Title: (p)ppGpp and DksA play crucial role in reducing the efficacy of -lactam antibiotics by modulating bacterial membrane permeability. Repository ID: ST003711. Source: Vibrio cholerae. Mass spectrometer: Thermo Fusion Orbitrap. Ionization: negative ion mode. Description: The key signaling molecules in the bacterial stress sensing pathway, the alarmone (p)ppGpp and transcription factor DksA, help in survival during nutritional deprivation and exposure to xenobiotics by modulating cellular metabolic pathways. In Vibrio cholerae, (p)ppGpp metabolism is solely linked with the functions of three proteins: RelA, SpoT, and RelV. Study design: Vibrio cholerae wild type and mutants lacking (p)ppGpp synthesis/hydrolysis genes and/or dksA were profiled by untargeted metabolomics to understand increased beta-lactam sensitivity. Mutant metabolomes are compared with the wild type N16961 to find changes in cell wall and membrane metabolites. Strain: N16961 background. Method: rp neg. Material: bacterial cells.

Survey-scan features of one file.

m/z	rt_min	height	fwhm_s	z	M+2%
163.9134	1.65	5.2e3	58	-	-
213.8732	1.65	4.6e3	58	-	-
361.8726	1.65	4.1e3	27	-	-
410.8125	1.65	4.1e3	12	-	-
158.0457	1.65	3.4e3	14	-	-
185.1183	1.65	3.4e3	41	-	-
275.8799	1.67	2.3e4	172	-	-
169.0118	1.67	9.9e3	23	-	-
243.0624	1.67	9.2e3	16	-	-
146.9340	1.67	5.9e3	94	-	-
459.8881	1.67	4.4e3	34	-	-
324.8462	1.67	4.3e3	18	-	-
223.9020	1.67	4.1e3	32	-	-
365.8493	1.67	3.3e3	21	-	-
257.9138	1.70	3.2e4	172	-	-
254.9904	1.70	6.4e3	7	-	-
135.0455	1.70	5.4e3	9	-	-
244.1304	1.70	5.4e3	12	-	-
88.0120	1.70	3.8e3	25	-	-
150.9162	1.70	3.6e3	11	-	-
183.9131	1.70	3.3e3	25	-	-
395.8647	1.70	3.1e3	23	-	-
136.0281	1.73	3.2e4	11	-	-
229.8743	1.73	2.8e4	58	-	-
325.9593	1.73	2.2e4	9	-	-
171.0080	1.73	1.4e4	9	-	-
272.9579	1.73	1.2e4	12	-	-
234.9562	1.73	1.1e4	9	-	-
292.9882	1.73	9.1e3	9	-	-
332.9767	1.73	8.9e3	9	-	-
348.9493	1.73	8.5e3	7	-	-
397.9237	1.73	7.9e3	9	-	-
337.9124	1.73	6.5e3	7	-	-
134.9878	1.73	6.3e3	44	-	-
370.9311	1.73	5.4e3	9	-	-
410.9369	1.73	4.7e3	9	-	-
256.8221	1.73	4.4e3	87	-	-
370.8864	1.73	4.0e3	23	-	-
343.8937	1.73	3.9e3	30	-	-
238.9520	1.73	3.9e3	9	-	-
322.8868	1.73	3.6e3	21	-	-
658.9860	1.73	3.3e3	21	-	-
160.8437	1.73	3.0e3	35	-	-
279.9538	1.76	3.3e4	11	-	-
347.9413	1.76	3.2e4	12	-	-
181.0367	1.76	2.8e4	11	-	-
192.9898	1.76	2.5e4	11	-	-
287.9964	1.76	1.8e4	12	-	-
260.9774	1.76	1.8e4	11	-	-
236.9565	1.76	1.3e4	9	-	-
302.9435	1.76	1.2e4	9	-	-
415.9287	1.76	1.2e4	9	-	-
203.9366	1.76	1.1e4	92	-	-
393.9466	1.76	9.5e3	9	-	-
277.9676	1.76	8.5e3	11	-	-
264.0739	1.76	7.5e3	7	-	-
282.9620	1.76	6.0e3	9	-	-
304.9865	1.76	5.3e3	7	-	-
264.9894	1.76	4.4e3	7	-	-
292.8702	1.76	4.0e3	32	-	-
286.9802	1.76	3.4e3	7	-	-
196.0227	1.79	2.4e4	12	-	-
92.0252	1.79	2.4e4	12	-	-
335.8911	1.79	2.1e4	87	-	-
163.9413	1.79	2.0e4	177	-	-
224.9214	1.79	1.9e4	165	-	-
150.9827	1.79	1.6e4	58	-	-
277.8769	1.79	1.0e4	117	-	-
213.0129	1.79	1.0e4	12	-	-
304.9439	1.79	8.3e3	9	-	-
327.8594	1.79	5.3e3	87	-	-
231.9436	1.79	4.7e3	50	-	-
322.9405	1.79	3.4e3	9	-	-
350.9495	1.79	3.1e3	9	-	-
113.9261	1.79	3.0e3	19	-	-
173.1183	1.79	2.7e3	16	-	-
188.8876	1.79	2.4e3	11	-	-
211.9145	1.82	5.5e3	37	-	-
231.0987	1.82	4.9e3	16	-	-
217.8502	1.82	4.7e3	65	-	-
182.9547	1.82	3.4e3	25	-	-
340.9462	1.82	3.1e3	19	-	-
154.9281	1.82	3.1e3	19	-	-
246.9653	1.82	3.0e3	28	-	-
574.7603	1.82	3.0e3	18	-	-
145.9235	1.82	2.7e3	16	-	-
420.8413	1.85	1.5e4	87	-	-
160.0614	1.85	1.4e4	11	-	-
330.8994	1.85	3.9e3	35	-	-
90.7737	1.85	3.3e3	12	-	-
90.9926	1.88	1.7e4	32	-	-
288.1203	1.88	1.7e4	12	-	-
366.0710	1.88	7.5e3	18	-	-
244.9618	1.88	6.5e3	7	-	-
334.8803	1.88	4.3e3	62	-	-
367.9067	1.88	4.3e3	35	-	-
155.0097	1.88	3.9e3	18	-	-
369.8611	1.88	3.9e3	11	-	-
395.9086	1.88	2.9e3	16	-	-
305.9318	1.91	2.2e4	9	-	-
277.9368	1.91	1.6e4	9	-	-
172.9622	1.91	1.6e4	9	-	-
275.8453	1.91	1.2e4	7	-	-
277.8424	1.91	1.0e4	7	-	-
327.9138	1.91	9.2e3	9	-	-
161.0090	1.91	8.9e3	9	-	-
248.9834	1.91	8.3e3	9	-	-
252.9968	1.91	6.4e3	12	-	-
335.8566	1.91	6.2e3	9	-	-
100.0038	1.91	5.9e3	16	-	-
391.8881	1.91	5.2e3	80	-	-
355.9139	1.91	5.0e3	12	-	-
337.8537	1.91	4.7e3	7	-	-
395.9012	1.91	4.4e3	9	-	-
144.0301	1.91	4.3e3	30	-	-
179.8418	1.91	4.2e3	16	-	-
329.8387	1.91	3.5e3	18	-	-
195.8108	1.94	3.2e4	35	-	-
250.9787	1.94	1.1e4	11	-	-
328.9039	1.94	1.0e4	92	-	-
159.0298	1.94	6.7e3	18	-	-
214.9285	1.94	6.6e3	9	-	-
133.0505	1.94	5.7e3	7	-	-
117.9357	1.94	5.7e3	89	-	-
296.9147	1.94	5.4e3	9	-	-
283.9134	1.94	5.3e3	73	-	-
285.8742	1.94	4.8e3	9	-	-
194.8557	1.94	4.3e3	32	-	-
284.8383	1.94	4.0e3	35	-	-
287.8713	1.94	4.0e3	11	-	-
232.9319	1.97	1.0e4	129	-	-
297.9008	1.97	6.0e3	81	-	-
146.9311	1.97	5.4e3	76	-	-
276.9783	1.97	4.0e3	7	-	-
186.9340	1.97	3.9e3	111	-	-
248.8873	1.97	3.5e3	12	-	-
155.0713	1.97	3.0e3	16	-	-
170.9431	1.97	2.4e3	11	-	-
245.8949	2.00	2.2e4	34	-	-
226.9093	2.00	1.5e4	39	-	-
236.9266	2.00	1.3e4	159	-	-
101.9408	2.00	9.7e3	92	-	-
136.8629	2.00	9.5e3	12	-	-
169.8336	2.00	6.1e3	37	-	-
303.8962	2.00	3.4e3	55	-	-
91.0143	2.03	1.6e4	14	-	-
137.0355	2.03	1.2e4	14	-	-
237.9304	2.03	1.1e4	90	-	-
307.8959	2.03	5.2e3	76	-	-
361.8725	2.03	4.3e3	35	-	-
363.8930	2.03	4.2e3	12	-	-
209.0043	2.03	4.0e3	23	-	-
152.9253	2.03	3.9e3	76	-	-
392.8463	2.03	2.8e3	9	-	-
296.9477	2.03	2.5e3	21	-	-
116.0351	2.06	2.7e4	78	-	-
90.9933	2.06	1.7e4	14	-	-
150.9827	2.06	1.7e4	117	-	-
188.0564	2.06	1.1e4	11	-	-
275.9062	2.06	1.0e4	115	-	-
410.8126	2.06	4.6e3	35	-	-
214.8926	2.06	4.5e3	27	-	-
212.8846	2.06	3.6e3	35	-	-
236.9296	2.09	2.4e4	177	-	-
219.9313	2.09	7.0e3	119	-	-
215.1038	2.09	5.9e3	16	-	-
267.9995	2.09	5.8e3	7	-	-
324.9427	2.09	4.4e3	111	-	-
460.8558	2.09	4.3e3	37	-	-
297.8273	2.09	3.8e3	34	-	-
266.8508	2.09	3.5e3	25	-	-
181.9175	2.09	3.5e3	14	-	-
462.8787	2.09	2.3e3	11	-	-
134.8647	2.12	2.5e4	122	-	-
198.9364	2.12	1.2e4	156	-	-
136.8629	2.12	1.1e4	25	-	-
556.8163	2.12	4.2e3	25	-	-
511.7926	2.12	3.9e3	19	-	-
165.9291	2.12	3.7e3	21	-	-
509.7959	2.12	3.2e3	14	-	-
398.8869	2.12	2.9e3	16	-	-
250.8877	2.12	2.8e3	18	-	-
232.9446	2.12	2.8e3	37	-	-
330.0611	2.15	2.6e4	19	-	-
240.9028	2.15	6.4e3	83	-	-
443.8311	2.15	4.9e3	117	-	-
446.9061	2.15	4.2e3	41	-	-
197.8522	2.15	3.6e3	21	-	-
188.8614	2.15	3.4e3	18	-	-
215.1288	2.15	2.6e3	9	-	-
73.0293	2.18	2.6e4	11	-	-
261.9419	2.18	1.6e4	9	-	-
206.9887	2.18	1.1e4	7	-	-
233.9470	2.18	5.3e3	21	-	-
181.9471	2.18	3.7e3	46	-	-
185.0067	2.21	1.9e4	9	-	-
201.9969	2.21	1.1e4	7	-	-
226.0156	2.21	7.9e3	14	-	-
257.0893	2.21	7.6e3	11	-	-
143.8650	2.21	5.5e3	124	-	-
320.0841	2.21	5.3e3	23	-	-
182.9000	2.21	4.7e3	46	-	-
168.8870	2.21	4.2e3	23	-	-
303.0948	2.21	3.5e3	9	-	-
359.8713	2.21	3.2e3	21	-	-
151.0260	2.24	1.8e4	11	-	-
126.0559	2.24	8.4e3	12	-	-
119.9074	2.24	7.2e3	69	-	-
167.8366	2.24	6.3e3	35	-	-
191.9306	2.24	4.9e3	69	-	-
159.8867	2.24	4.8e3	27	-	-
203.8444	2.24	4.6e3	50	-	-
165.8944	2.24	4.1e3	32	-	-
196.8849	2.24	3.9e3	25	-	-
278.8534	2.24	3.8e3	37	-	-
161.8756	2.24	3.8e3	37	-	-
173.1182	2.24	3.3e3	25	-	-
177.8447	2.24	3.3e3	19	-	-
134.0471	2.26	3.2e4	67	-	-
146.9232	2.26	3.0e4	62	-	-
308.0989	2.26	1.1e4	14	-	-
292.9090	2.26	1.0e4	83	-	-
424.8183	2.26	9.2e3	80	-	-
262.0935	2.26	5.7e3	7	-	-
157.8629	2.26	4.7e3	53	-	-
365.8493	2.26	3.7e3	12	-	-
257.9187	2.26	3.3e3	35	-	-
248.8872	2.26	3.3e3	7	-	-
414.7896	2.26	3.1e3	41	-	-
229.8743	2.29	2.4e4	260	-	-
228.9603	2.29	2.0e4	172	-	-
134.8660	2.29	1.6e4	124	-	-
231.8714	2.29	1.2e4	172	-	-
242.8876	2.29	1.1e4	92	-	-
325.9013	2.29	7.3e3	76	-	-
342.0962	2.29	5.8e3	12	-	-
291.8837	2.29	4.7e3	122	-	-
387.8756	2.29	4.2e3	27	-	-
192.9589	2.29	3.6e3	23	-	-
106.9435	2.29	3.6e3	62	-	-
195.8552	2.29	3.3e3	23	-	-
179.0350	2.29	2.7e3	18	-	-
256.8934	2.32	1.1e4	76	-	-
163.8973	2.32	9.1e3	92	-	-
488.8289	2.32	6.5e3	37	-	-
320.8865	2.32	5.6e3	173	-	-
346.0560	2.32	4.9e3	30	-	-
363.8933	2.32	4.0e3	12	-	-
186.9295	2.32	3.9e3	44	-	-
452.9231	2.32	3.9e3	16	-	-
94.9948	2.32	3.8e3	35	-	-
85.0293	2.32	3.7e3	34	-	-
74.0245	2.32	3.6e3	14	-	-
456.8791	2.32	3.4e3	21	-	-
169.0869	2.32	3.0e3	27	-	-
371.9012	2.35	2.6e4	87	-	-
179.9362	2.35	2.3e4	177	-	-
147.0298	2.35	8.4e3	18	-	-
492.8057	2.35	5.1e3	103	-	-
357.8730	2.35	3.9e3	37	-	-
263.8558	2.35	3.8e3	58	-	-
139.0035	2.35	3.7e3	18	-	-
362.9410	2.35	3.4e3	28	-	-
220.8452	2.35	3.4e3	27	-	-
154.9281	2.35	3.3e3	18	-	-
218.0671	2.38	7.3e3	9	-	-
628.0563	2.38	3.7e3	7	-	-
257.9586	2.38	3.1e3	23	-	-
121.9044	2.38	2.6e3	18	-	-
316.0416	2.41	1.4e4	9	-	-
324.9892	2.41	9.9e3	9	-	-
90.7729	2.41	6.5e3	35	-	-
238.0253	2.41	6.3e3	7	-	-
91.2347	2.41	6.2e3	19	-	-
370.9947	2.41	6.1e3	11	-	-
325.9971	2.41	4.6e3	7	-	-
181.9377	2.41	2.6e3	11	-	-
180.0666	2.44	3.4e4	11	-	-
90.9927	2.44	2.0e4	11	-	-
369.0084	2.44	9.5e3	14	-	-
301.0210	2.44	8.5e3	12	-	-
152.0352	2.44	6.9e3	19	-	-
407.8981	2.44	5.3e3	11	-	-
371.9213	2.44	4.8e3	11	-	-
394.9464	2.44	4.2e3	11	-	-
223.9021	2.44	3.3e3	19	-	-
401.0195	2.44	3.1e3	7	-	-
359.0315	2.47	2.0e4	14	-	-
360.9983	2.47	1.7e4	12	-	-
341.0299	2.47	1.2e4	12	-	-
328.0401	2.47	1.1e4	12	-	-
307.0554	2.47	1.1e4	12	-	-
477.9544	2.47	1.0e4	12	-	-
404.9750	2.47	1.0e4	14	-	-
333.0320	2.47	9.3e3	12	-	-
383.9904	2.47	9.0e3	12	-	-
540.0435	2.47	8.4e3	9	-	-
390.9932	2.47	7.5e3	9	-	-
472.9624	2.47	7.1e3	12	-	-
357.0428	2.47	6.7e3	12	-	-
140.0351	2.47	6.4e3	19	-	-
445.9436	2.47	5.5e3	12	-	-
347.0267	2.47	5.1e3	11	-	-
377.0054	2.47	3.4e3	30	-	-
369.9244	2.50	2.2e4	14	-	-
319.0785	2.50	1.8e4	12	-	-
342.9873	2.50	1.8e4	14	-	-
437.9673	2.50	1.5e4	14	-	-
200.0565	2.50	1.4e4	14	-	-
341.0392	2.50	1.4e4	14	-	-
396.0275	2.50	9.1e3	12	-	-
385.9896	2.50	8.4e3	12	-	-
409.0138	2.50	7.7e3	11	-	-
379.9531	2.50	7.1e3	12	-	-
333.0942	2.50	6.4e3	12	-	-
533.1741	2.50	6.1e3	21	-	-
321.0155	2.50	5.5e3	7	-	-
90.7737	2.50	5.2e3	16	-	-
395.0112	2.50	5.2e3	9	-	-
412.9752	2.50	4.4e3	11	-	-
487.1323	2.50	4.1e3	9	-	-
280.0362	2.50	3.4e3	9	-	-
455.9724	2.53	2.6e4	14	-	-
377.9561	2.53	2.2e4	14	-	-
403.9040	2.53	1.8e4	12	-	-
405.9010	2.53	1.6e4	14	1	-
244.0595	2.53	1.3e4	12	-	-
110.0246	2.53	9.4e3	14	-	-
290.0650	2.53	9.3e3	12	-	-
331.0366	2.53	8.9e3	11	-	-
327.0239	2.53	8.3e3	14	-	-
410.9749	2.53	8.2e3	14	-	-
178.9489	2.53	6.4e3	126	-	-
427.9385	2.53	6.0e3	12	-	-
373.0204	2.53	4.6e3	7	-	-
244.1304	2.53	3.4e3	7	-	-
90.9932	2.56	1.6e4	12	-	-
344.9876	2.56	6.8e3	12	-	-
199.0976	2.56	5.1e3	23	-	-
243.1094	2.56	3.9e3	9	-	-
90.9952	2.59	1.0e4	28	-	-
190.0179	2.59	6.4e3	11	-	-
201.1133	2.59	4.4e3	44	-	-
136.8630	2.62	1.2e4	44	-	-
336.0605	2.62	6.5e3	14	-	-
186.8976	2.62	4.2e3	76	-	-
217.8501	2.62	4.1e3	76	-	-
342.8250	2.62	4.0e3	14	-	-
214.8926	2.62	4.0e3	7	-	-
160.8926	2.62	3.8e3	90	-	-
282.8802	2.62	3.3e3	30	-	-
127.0020	2.62	2.8e3	14	-	-
151.0399	2.62	2.6e3	23	-	-
208.9317	2.65	7.7e3	135	-	-
180.0526	2.65	6.5e3	12	-	-
246.8645	2.65	4.9e3	152	-	-
190.8883	2.65	4.3e3	122	-	-
201.8021	2.65	4.1e3	7	-	-
156.8947	2.65	4.0e3	92	-	-
228.9634	2.65	3.0e3	14	-	-
560.7930	2.65	2.9e3	21	-	-
158.0458	2.65	2.8e3	12	-	-
88.9879	2.68	1.4e4	83	-	-
91.0115	2.68	1.3e4	35	-	-
142.9961	2.68	1.1e4	149	-	-
117.9357	2.68	4.4e3	37	-	-
387.1148	2.68	3.9e3	37	-	-
181.9174	2.68	3.3e3	16	-	-
200.0632	2.68	3.3e3	14	-	-
248.8872	2.68	3.3e3	21	-	-
257.9183	2.68	3.2e3	9	-	-
147.9393	2.68	2.9e3	23	-	-
72.9929	2.71	2.3e4	140	-	-
112.9991	2.71	1.8e4	140	-	-
90.9955	2.71	1.2e4	21	-	-
91.0144	2.71	1.1e4	18	-	-
217.1194	2.71	1.1e4	9	-	-
264.9347	2.71	3.8e3	9	-	-
159.8867	2.71	3.5e3	14	-	-
321.0154	2.74	1.9e4	9	-	-
276.0177	2.74	1.7e4	9	-	-
389.0028	2.74	1.1e4	7	-	-
278.0182	2.74	9.5e3	7	-	-
342.9973	2.74	6.9e3	9	-	-
294.9536	2.74	6.3e3	39	-	-
456.9905	2.74	5.1e3	7	-	-
263.9556	2.74	4.9e3	101	-	-
506.9728	2.74	4.4e3	7	-	-
257.9548	2.74	4.3e3	39	-	-
88.0120	2.74	3.3e3	51	-	-
119.9468	2.77	3.0e4	39	-	-
220.1469	2.77	7.1e3	182	-	-
179.9811	2.77	5.7e3	119	-	-
139.0399	2.77	4.9e3	12	-	-
94.9249	2.77	4.8e3	51	-	-
377.8439	2.77	4.1e3	32	-	-
155.0713	2.77	3.6e3	11	-	-
104.9281	2.77	3.4e3	37	-	-
181.9376	2.77	2.4e3	9	-	-
262.9119	2.80	5.5e3	78	-	-
